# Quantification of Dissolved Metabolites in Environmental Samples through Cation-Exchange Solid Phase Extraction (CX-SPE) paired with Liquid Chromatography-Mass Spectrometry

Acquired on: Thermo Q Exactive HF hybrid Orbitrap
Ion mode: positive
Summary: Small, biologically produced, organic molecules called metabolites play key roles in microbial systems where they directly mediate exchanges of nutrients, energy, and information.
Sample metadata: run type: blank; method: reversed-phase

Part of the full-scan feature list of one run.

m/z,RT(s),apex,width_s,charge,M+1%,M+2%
379.122,43,1.5e6,3,-,-,-
101.060,43,4.1e5,8,-,-,-
102.092,43,2.4e6,10,-,-,-
212.932,43,1.9e6,6,-,-,-
281.954,43,6.6e5,4,-,-,-
318.917,43,4.5e5,6,-,-,-
397.133,44,6.5e5,4,-,-,-
165.985,44,1.2e6,5,-,-,-
242.924,44,6.7e5,5,1,22,-
249.937,44,6.5e5,6,-,-,-
184.937,44,5.8e5,5,-,-,-
230.898,44,5.4e5,4,-,-,-
114.092,44,5.3e5,13,-,-,-
167.982,44,4.3e5,5,-,-,-
137.990,44,1.0e6,6,-,-,-
214.929,44,5.2e5,6,-,-,-
225.964,44,4.5e5,5,-,-,-
199.029,45,1.4e7,8,1,7,-
116.976,45,7.6e5,9,-,-,-
152.997,45,5.6e5,2,-,-,-
126.137,45,8.2e5,2,-,-,-
216.097,45,4.0e5,81,-,-,-
330.059,45,1.2e6,21,-,-,-
158.003,45,1.0e8,10,1,4,1
190.979,46,2.7e6,6,1,8,-
279.029,46,6.7e5,4,-,-,-
233.024,46,5.3e5,4,-,-,-
134.003,46,4.0e5,7,-,-,-
181.011,46,1.7e8,4,1,0,-
176.013,46,2.3e7,10,1,4,1
171.035,46,1.5e7,7,1,5,26
180.008,46,2.8e6,4,-,-,-
207.985,46,1.9e6,10,-,-,-
172.956,46,9.2e5,8,-,-,-
169.960,46,5.3e5,6,-,-,-
179.013,46,5.3e5,7,-,-,-
202.993,46,4.6e5,3,-,-,-
222.534,46,4.5e5,3,-,-,-
186.034,46,4.2e5,5,-,-,-
143.040,46,1.1e8,6,1,4,12
